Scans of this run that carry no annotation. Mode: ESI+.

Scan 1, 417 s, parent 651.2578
97.064:6 157.087:6 184.106:6 194.201:6 199.148:6 218.107:6 310.259:6 337.104:100 338.108:32 339.113:6 365.137:15 366.139:12 381.178:7 589.824:6

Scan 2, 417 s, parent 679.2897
103.077:3 106.076:3 155.136:4 181.099:3 225.035:4 275.946:3 337.103:59 338.105:19 339.100:6 365.135:100 366.139:18 367.145:5 516.192:3 657.454:4

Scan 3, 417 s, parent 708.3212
159.134:5 171.116:5 235.782:4 247.073:5 254.149:6 354.211:5 365.136:100 365.337:5 366.139:30 367.140:6 381.108:4 435.088:4 639.489:5 687.763:6

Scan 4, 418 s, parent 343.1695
105.033:64 137.097:8 148.115:7 163.076:100 164.077:24 194.928:9 241.832:6 245.158:7 299.170:9 305.246:6 325.288:7 334.702:7 340.218:9 341.282:9

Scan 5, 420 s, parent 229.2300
95.083:45 97.064:43 101.058:45 103.076:100 109.100:31 117.091:85 125.095:73 131.103:36 135.119:37 145.123:48 145.927:29 159.133:39 173.155:38 191.179:49

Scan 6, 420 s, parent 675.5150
149.056:10 163.076:5 177.110:6 315.114:6 337.103:42 338.110:4 343.151:4 344.149:5 365.135:100 365.275:5 366.143:6 422.268:4 496.728:4 635.312:5

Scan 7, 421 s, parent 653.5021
97.035:3 133.087:4 146.104:3 166.090:3 177.110:3 221.147:6 337.104:100 338.107:37 339.112:7 363.886:3 365.137:6 489.241:3 644.946:5 645.448:8

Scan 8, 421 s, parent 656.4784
177.111:20 306.213:11 337.103:13 338.105:12 365.129:14 639.353:15 644.951:28 645.451:24 645.953:12 647.423:15 653.459:68 653.965:100 654.467:70 654.960:15

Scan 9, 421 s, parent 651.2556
107.966:4 141.112:5 177.108:7 295.682:4 305.746:6 318.214:4 337.103:100 338.105:15 339.109:5 546.843:5 547.345:6 644.947:13 645.452:5 645.948:6

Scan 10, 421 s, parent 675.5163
105.030:4 163.074:7 164.081:4 188.093:4 337.107:35 338.108:8 351.131:4 360.179:6 365.137:100 366.141:7 491.208:4 534.135:4 633.935:6 673.343:4

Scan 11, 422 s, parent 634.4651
133.085:13 144.075:16 221.142:13 241.254:10 337.105:15 355.207:9 622.951:15 623.954:12 631.237:14 631.451:61 631.951:100 632.248:9 632.459:39 632.954:14

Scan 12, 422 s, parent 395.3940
95.085:20 105.070:20 129.072:26 145.103:47 147.117:21 157.099:34 159.116:32 161.128:23 195.124:86 196.128:32 241.194:24 255.210:36 289.288:21 377.326:100

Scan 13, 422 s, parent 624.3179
105.033:28 106.031:8 155.107:9 163.075:100 164.080:25 221.115:32 241.158:9 275.217:8 311.254:9 337.104:16 365.134:12 369.134:23 427.174:16 496.795:9

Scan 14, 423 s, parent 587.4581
133.086:48 144.077:22 177.114:32 261.108:38 285.282:45 303.290:23 327.758:25 471.340:37 578.906:99 579.417:100 579.909:44 581.389:78 581.890:56 585.399:34

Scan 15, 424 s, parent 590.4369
133.085:21 177.109:9 337.106:28 365.143:9 413.284:9 578.910:18 579.410:16 579.917:11 581.386:14 581.892:11 587.421:100 587.925:94 588.430:48 588.928:14

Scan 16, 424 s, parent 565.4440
117.088:15 124.079:25 133.086:17 177.109:16 239.156:13 285.278:12 337.107:12 365.140:15 467.790:13 556.894:100 557.396:35 557.895:18 559.370:32 559.869:24

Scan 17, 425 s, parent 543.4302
133.085:35 144.074:13 177.110:15 188.101:12 221.139:11 436.777:13 501.372:11 510.004:14 534.883:100 535.383:75 535.887:39 536.380:11 537.358:21 537.860:41

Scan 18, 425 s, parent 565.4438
111.077:21 133.085:22 177.109:20 221.152:23 285.281:23 286.355:17 378.219:21 412.237:16 556.896:100 557.396:65 557.900:21 559.377:24 559.881:24 560.383:17

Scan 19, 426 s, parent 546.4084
133.084:21 177.113:29 285.274:12 337.106:22 534.882:100 535.387:55 535.886:17 537.361:27 537.863:17 538.365:14 543.397:94 543.899:73 544.398:46 544.898:16

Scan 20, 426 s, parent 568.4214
221.139:11 333.198:19 357.339:11 539.496:12 556.893:23 557.908:24 558.398:11 559.375:25 559.880:15 560.370:11 565.411:100 565.915:72 566.409:18 566.916:14

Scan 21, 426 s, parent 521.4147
133.085:8 177.111:9 221.143:8 265.165:9 327.757:9 333.194:9 414.765:15 512.870:100 513.370:68 513.875:12 514.372:10 515.348:38 515.847:17 516.351:8

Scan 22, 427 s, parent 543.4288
102.064:16 133.083:46 177.113:14 221.140:18 233.076:15 328.280:14 510.495:14 527.374:17 534.884:100 535.379:75 535.897:40 537.367:43 537.866:20 538.366:22

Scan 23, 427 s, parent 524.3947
133.085:11 177.113:10 309.193:9 428.259:14 512.872:57 513.373:42 513.871:31 514.372:15 515.350:39 515.850:38 516.350:11 521.383:84 521.886:100 522.389:27

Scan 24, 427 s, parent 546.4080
133.087:15 144.068:10 221.139:10 251.081:11 337.104:22 534.884:28 535.382:32 535.888:28 537.361:22 537.862:24 543.396:54 543.900:100 544.399:58 544.895:15

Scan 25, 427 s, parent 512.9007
124.082:44 133.089:75 177.115:59 198.227:62 199.125:41 221.138:54 269.244:68 276.172:51 285.277:100 406.251:44 414.761:79 490.854:86 504.855:65 511.291:59

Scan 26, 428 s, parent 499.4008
102.069:5 133.084:15 177.111:7 210.117:8 232.127:5 384.237:7 392.748:6 395.224:9 482.347:7 490.858:100 491.359:51 491.855:15 493.335:45 493.836:14

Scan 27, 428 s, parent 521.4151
131.070:11 133.088:17 177.110:20 308.227:10 371.792:10 414.763:14 504.344:12 505.365:13 512.871:100 513.373:68 513.871:13 514.376:14 515.350:29 515.843:19

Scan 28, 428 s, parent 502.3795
133.086:21 221.136:16 254.149:12 333.183:12 421.192:12 490.858:81 491.360:64 491.862:26 493.334:98 493.836:46 494.340:17 499.372:100 499.870:70 500.375:29

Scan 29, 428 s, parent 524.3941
102.072:25 133.086:27 329.304:25 438.321:21 457.317:21 512.869:58 513.373:61 513.880:39 515.352:54 515.845:44 521.385:86 521.888:100 522.389:27 522.880:21

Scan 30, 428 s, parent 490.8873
133.084:100 177.112:44 243.151:61 285.289:54 329.301:50 384.234:65 393.251:81 468.844:47 479.306:68 482.343:96 482.845:89 483.345:46 487.821:87 488.820:46

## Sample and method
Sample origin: Homo sapiens
Acquired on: maXis
Preparation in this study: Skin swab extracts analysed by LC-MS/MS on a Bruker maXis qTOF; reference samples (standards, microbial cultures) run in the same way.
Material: skin swab
Dataset: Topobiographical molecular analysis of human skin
